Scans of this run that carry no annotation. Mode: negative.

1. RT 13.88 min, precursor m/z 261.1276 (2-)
mz        Height
130.0874  0.20
141.1035  0.03
148.0439  0.38
155.1191  0.24
169.1348  0.52
213.1246  0.90
217.1380  0.14
261.1277  1.00

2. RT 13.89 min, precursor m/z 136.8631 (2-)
mz        Height
93.0346   0.02
136.8629  1.00

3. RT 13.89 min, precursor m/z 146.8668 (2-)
mz        Height
117.8092  0.01
146.8669  1.00

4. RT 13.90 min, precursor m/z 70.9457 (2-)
mz        Height
55.0334   0.73
65.1513   0.73
65.9595   0.74
68.9405   0.75
69.0696   0.86
70.9456   1.00
73.3358   0.81
79.2066   0.81
86.0748   0.77

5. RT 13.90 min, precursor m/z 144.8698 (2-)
mz        Height
59.0133   0.01
72.9427   0.04
74.9398   0.02
83.0500   0.03
101.0608  0.06
129.8696  0.01
144.8698  1.00

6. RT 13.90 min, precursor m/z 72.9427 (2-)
mz        Height
55.0127   0.41
56.1259   0.37
68.2644   0.41
68.7722   0.38
72.9427   1.00
83.8002   0.45
88.8163   0.38

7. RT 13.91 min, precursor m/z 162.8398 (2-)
mz        Height
162.8391  1.00

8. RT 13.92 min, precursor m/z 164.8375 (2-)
mz        Height
164.8368  1.00

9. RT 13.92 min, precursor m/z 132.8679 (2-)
mz        Height
132.8680  1.00
132.8864  0.15

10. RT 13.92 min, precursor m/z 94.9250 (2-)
mz        Height
79.9570   0.03
91.6338   0.01
94.9250   1.00
102.4019  0.01

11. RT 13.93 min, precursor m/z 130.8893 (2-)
mz        Height
87.0450   0.06
130.8893  1.00

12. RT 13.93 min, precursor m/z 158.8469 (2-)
mz        Height
97.0658   0.02
115.0766  0.02
158.8468  1.00

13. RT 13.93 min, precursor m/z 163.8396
mz        Height
163.8397  1.00

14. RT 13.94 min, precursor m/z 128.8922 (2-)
mz        Height
59.0133   0.01
85.0293   0.03
85.0657   0.01
128.8923  1.00

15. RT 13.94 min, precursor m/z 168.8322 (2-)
mz        Height
125.0971  0.01
126.9036  0.03
168.8324  1.00

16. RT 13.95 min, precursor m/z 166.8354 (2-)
mz        Height
148.9732  0.02
166.8355  1.00

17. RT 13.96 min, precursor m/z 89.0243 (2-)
mz        Height
71.0134   0.02
87.0086   0.02
89.0243   1.00

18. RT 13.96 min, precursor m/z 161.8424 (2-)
mz        Height
161.8424  1.00
162.8389  0.06

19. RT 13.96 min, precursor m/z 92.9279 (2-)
mz        Height
92.9280   1.00
93.0345   0.06

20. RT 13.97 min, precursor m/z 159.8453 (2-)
mz        Height
159.8453  1.00
160.8422  0.16

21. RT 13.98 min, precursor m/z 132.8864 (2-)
mz        Height
132.8680  1.00
132.8864  0.16

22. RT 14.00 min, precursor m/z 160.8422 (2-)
mz        Height
160.8422  1.00

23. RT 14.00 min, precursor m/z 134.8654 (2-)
mz        Height
134.8655  1.00
134.8945  0.01
135.0316  0.01

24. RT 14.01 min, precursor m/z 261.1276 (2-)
mz        Height
129.1035  0.04
148.0439  0.44
155.1191  0.30
169.1348  0.53
213.1246  1.00
217.1381  0.12
261.1278  0.83

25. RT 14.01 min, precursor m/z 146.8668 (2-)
mz        Height
146.8669  1.00

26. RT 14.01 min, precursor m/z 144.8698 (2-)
mz        Height
72.9428   0.03
74.9398   0.01
83.0500   0.03
101.0607  0.04
144.8698  1.00

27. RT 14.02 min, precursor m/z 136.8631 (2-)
mz        Height
59.8681   0.01
91.6335   0.01
93.0345   0.02
136.8629  1.00

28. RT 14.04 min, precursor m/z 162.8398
mz        Height
162.8392  1.00

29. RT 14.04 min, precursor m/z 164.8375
mz        Height
164.8366  1.00

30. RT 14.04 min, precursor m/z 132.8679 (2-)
mz        Height
132.8680  1.00
132.8864  0.17

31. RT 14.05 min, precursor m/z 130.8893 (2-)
mz        Height
87.0450   0.05
130.8893  1.00

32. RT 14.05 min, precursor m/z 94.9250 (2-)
mz        Height
79.9572   0.02
94.9250   1.00

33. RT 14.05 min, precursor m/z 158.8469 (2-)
mz        Height
97.0659   0.02
115.0764  0.01
158.8468  1.00

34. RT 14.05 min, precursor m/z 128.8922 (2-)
mz        Height
59.0133   0.01
85.0293   0.02
128.8923  1.00

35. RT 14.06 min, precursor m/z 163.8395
mz        Height
72.0087   0.02
147.0454  0.05
163.8397  1.00

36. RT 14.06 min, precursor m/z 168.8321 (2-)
mz        Height
126.9035  0.03
168.8324  1.00

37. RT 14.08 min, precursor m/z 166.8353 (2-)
mz        Height
148.9734  0.01
166.8355  1.00

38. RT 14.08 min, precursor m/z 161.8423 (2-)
mz        Height
161.8424  1.00
162.8389  0.08

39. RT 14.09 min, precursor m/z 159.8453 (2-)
mz        Height
159.8453  1.00
160.8422  0.08

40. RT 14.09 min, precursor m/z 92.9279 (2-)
mz        Height
92.9279   1.00
93.0345   0.04

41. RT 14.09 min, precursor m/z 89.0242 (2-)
mz        Height
71.0134   0.02
87.0086   0.02
89.0243   1.00
91.6327   0.01

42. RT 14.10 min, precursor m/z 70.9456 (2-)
mz        Height
50.4166   0.48
55.8461   0.49
56.3194   0.47
60.3112   0.49
68.2560   0.48
70.9457   1.00
74.3299   0.56
75.4669   0.52
85.9290   0.55
88.1935   0.52

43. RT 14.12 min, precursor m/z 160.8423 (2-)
mz        Height
160.8423  1.00

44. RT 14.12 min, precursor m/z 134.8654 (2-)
mz        Height
134.8654  1.00
134.8943  0.01
135.0314  0.01

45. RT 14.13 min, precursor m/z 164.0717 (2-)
mz        Height
72.0087   0.33
91.0552   0.05
147.0453  1.00
164.0719  0.62

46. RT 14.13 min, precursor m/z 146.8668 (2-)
mz        Height
146.8669  1.00
147.0453  0.02

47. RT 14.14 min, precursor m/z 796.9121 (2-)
mz        Height
113.0245  0.50
126.0561  0.20
138.0561  0.34
143.0351  0.22
154.0511  1.00
161.0457  0.24
179.0563  0.27
272.0774  0.35
332.0992  0.19
536.5045  0.59

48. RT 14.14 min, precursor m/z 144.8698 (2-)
mz        Height
72.9427   0.02
74.9398   0.01
83.0500   0.03
101.0608  0.05
144.8698  1.00

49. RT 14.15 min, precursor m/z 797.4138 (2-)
mz        Height
112.0405  0.22
113.0245  0.49
126.0562  0.17
138.0562  0.27
154.0511  1.00
161.0458  0.18
179.0563  0.20
272.0777  0.33
536.5043  0.47
537.5082  0.17

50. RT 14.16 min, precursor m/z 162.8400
mz        Height
162.8391  1.00

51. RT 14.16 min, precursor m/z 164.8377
mz        Height
148.0487  0.02
164.8374  1.00

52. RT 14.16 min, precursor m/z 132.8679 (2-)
mz        Height
132.8680  1.00
132.8864  0.21

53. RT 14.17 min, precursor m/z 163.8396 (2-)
mz        Height
72.0087   0.34
91.0552   0.05
103.0553  0.03
147.0453  1.00
163.8397  0.72

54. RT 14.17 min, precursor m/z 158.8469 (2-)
mz        Height
97.0659   0.02
115.0766  0.01
158.8468  1.00

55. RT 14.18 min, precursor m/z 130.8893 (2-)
mz        Height
65.6123   0.01
87.0450   0.05
113.0245  0.01
130.8894  1.00

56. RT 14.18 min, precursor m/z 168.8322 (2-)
mz        Height
126.9038  0.01
168.8326  1.00

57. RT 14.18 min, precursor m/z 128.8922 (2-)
mz        Height
85.0293   0.01
128.8923  1.00

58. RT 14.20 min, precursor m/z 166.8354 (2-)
mz        Height
148.9734  0.01
166.8356  1.00

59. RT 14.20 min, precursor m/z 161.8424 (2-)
mz        Height
161.8424  1.00
162.8389  0.06

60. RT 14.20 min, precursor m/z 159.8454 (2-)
mz        Height
159.8453  1.00
160.8422  0.06

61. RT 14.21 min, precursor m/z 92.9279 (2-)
mz        Height
91.6333   0.01
92.9280   1.00
93.0345   0.02

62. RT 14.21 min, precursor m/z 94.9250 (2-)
mz        Height
79.9571   0.02
94.9250   1.00

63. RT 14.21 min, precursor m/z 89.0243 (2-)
mz        Height
59.0133   0.01
71.0135   0.02
87.0086   0.03
89.0243   1.00

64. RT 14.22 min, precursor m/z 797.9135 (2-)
mz        Height
112.0402  0.22
113.0245  0.66
138.0560  0.38
154.0511  1.00
161.0455  0.31
179.0561  0.29
272.0775  0.41
332.0986  0.21
536.5058  0.46
537.5084  0.28

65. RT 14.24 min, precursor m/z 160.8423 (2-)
mz        Height
160.8423  1.00

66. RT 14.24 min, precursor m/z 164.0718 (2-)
mz        Height
72.0087   0.36
91.0552   0.05
103.0554  0.06
147.0453  1.00
164.0719  0.61

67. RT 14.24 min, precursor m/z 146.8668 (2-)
mz        Height
103.0553  0.01
146.8669  1.00

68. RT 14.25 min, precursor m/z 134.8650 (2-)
mz        Height
134.8654  1.00
135.0315  0.01

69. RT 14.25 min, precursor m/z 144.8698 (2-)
mz        Height
53.7268   0.01
59.0132   0.01
72.9428   0.01
74.9398   0.01
83.0500   0.03
101.0609  0.04
144.8698  1.00

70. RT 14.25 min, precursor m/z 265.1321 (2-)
mz        Height
130.0872  0.03
185.1662  0.12
229.1557  1.00

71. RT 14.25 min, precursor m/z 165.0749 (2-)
mz        Height
72.0087   0.21
148.0488  1.00
165.0752  0.68

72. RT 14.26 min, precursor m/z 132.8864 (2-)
mz        Height
132.8680  1.00
132.8864  0.23

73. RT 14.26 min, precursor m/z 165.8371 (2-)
mz        Height
74.0129   0.01
79.9570   0.02
80.9649   0.01
106.9808  0.02
124.0073  0.01
148.0406  0.01
149.0503  0.02
165.8373  1.00

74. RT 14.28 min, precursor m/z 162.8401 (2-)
mz        Height
162.8390  1.00

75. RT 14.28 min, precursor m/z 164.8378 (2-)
mz        Height
72.0087   0.01
148.0487  0.04
164.8376  1.00

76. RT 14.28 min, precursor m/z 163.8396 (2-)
mz        Height
72.0087   0.36
91.0553   0.05
103.0553  0.06
147.0453  1.00
163.8397  0.54

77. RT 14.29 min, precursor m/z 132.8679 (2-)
mz        Height
132.8680  1.00
132.8864  0.20

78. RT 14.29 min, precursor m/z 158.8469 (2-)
mz        Height
97.0658   0.01
115.0765  0.01
158.8468  1.00

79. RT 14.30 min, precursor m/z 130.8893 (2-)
mz        Height
87.0450   0.06
113.0245  0.01
130.8893  1.00

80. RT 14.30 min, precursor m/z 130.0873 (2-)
mz        Height
84.0816   0.01
88.0402   0.01
130.0874  1.00

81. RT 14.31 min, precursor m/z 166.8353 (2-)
mz        Height
166.8356  1.00

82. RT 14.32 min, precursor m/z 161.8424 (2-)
mz        Height
161.8424  1.00
162.8387  0.04

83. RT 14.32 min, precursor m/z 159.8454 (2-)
mz        Height
159.8453  1.00
160.8422  0.08

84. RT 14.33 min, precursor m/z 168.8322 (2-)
mz        Height
126.9037  0.01
168.8325  1.00

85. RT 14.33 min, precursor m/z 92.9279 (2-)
mz        Height
92.9280   1.00
93.0345   0.02

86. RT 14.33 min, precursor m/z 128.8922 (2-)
mz        Height
85.0293   0.02
128.8923  1.00

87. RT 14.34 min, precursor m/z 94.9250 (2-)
mz        Height
79.9570   0.02
94.9250   1.00

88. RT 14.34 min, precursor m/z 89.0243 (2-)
mz        Height
71.0134   0.02
87.0087   0.02
89.0243   1.00

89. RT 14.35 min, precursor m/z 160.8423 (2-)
mz        Height
160.8423  1.00

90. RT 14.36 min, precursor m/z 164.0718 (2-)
mz        Height
72.0087   0.36
91.0552   0.05
103.0553  0.06
147.0453  1.00
164.0719  0.61

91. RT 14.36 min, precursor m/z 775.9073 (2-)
mz        Height
113.0245  0.13
126.0562  0.10
138.0562  0.08
142.0511  0.19
143.0351  0.06
154.0511  0.27
170.0462  0.06
290.0884  1.00
536.5045  0.13
1516.8374 0.08

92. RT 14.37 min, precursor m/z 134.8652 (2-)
mz        Height
134.8655  1.00
135.0313  0.01

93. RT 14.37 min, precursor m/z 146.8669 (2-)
mz        Height
103.0555  0.01
146.8669  1.00

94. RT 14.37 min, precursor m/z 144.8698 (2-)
mz        Height
72.9428   0.02
83.0501   0.04
101.0608  0.06
144.8698  1.00

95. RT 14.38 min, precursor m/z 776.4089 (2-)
mz        Height
113.0245  0.16
126.0561  0.11
138.0562  0.07
142.0511  0.17
154.0511  0.28
170.0461  0.07
290.0883  1.00
291.0918  0.11
536.5047  0.13
1517.8419 0.08

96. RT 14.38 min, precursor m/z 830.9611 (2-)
mz        Height
126.0562  0.10
138.0559  0.07
142.0510  0.16
143.0350  0.05
144.8696  0.09
154.0512  0.24
170.0459  0.07
290.0883  1.00
646.6198  0.08
1626.9397 0.09

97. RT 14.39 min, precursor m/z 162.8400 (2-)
mz        Height
162.8390  1.00

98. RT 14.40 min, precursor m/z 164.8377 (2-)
mz        Height
148.0485  0.01
164.8374  1.00

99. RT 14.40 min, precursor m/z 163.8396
mz        Height
72.0087   0.25
91.0553   0.04
103.0553  0.02
147.0453  0.71
163.8397  1.00

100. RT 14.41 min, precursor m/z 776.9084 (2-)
mz        Height
113.0245  0.13
126.0561  0.13
138.0561  0.06
142.0511  0.17
154.0511  0.31
168.0668  0.06
290.0883  1.00
291.0917  0.18
536.5049  0.12
1517.8403 0.08

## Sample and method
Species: Mus musculus
MS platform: Thermo Exactive Plus Orbitrap
Run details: treatment: cystine starvation; time: 9 h; material: bone marrow-derived macrophages; genotype: wild type; method: HILIC, negative mode; chromatography: HILIC; XBridge BEH Amide (150 x 2.1mm, 2.5um)
Dataset: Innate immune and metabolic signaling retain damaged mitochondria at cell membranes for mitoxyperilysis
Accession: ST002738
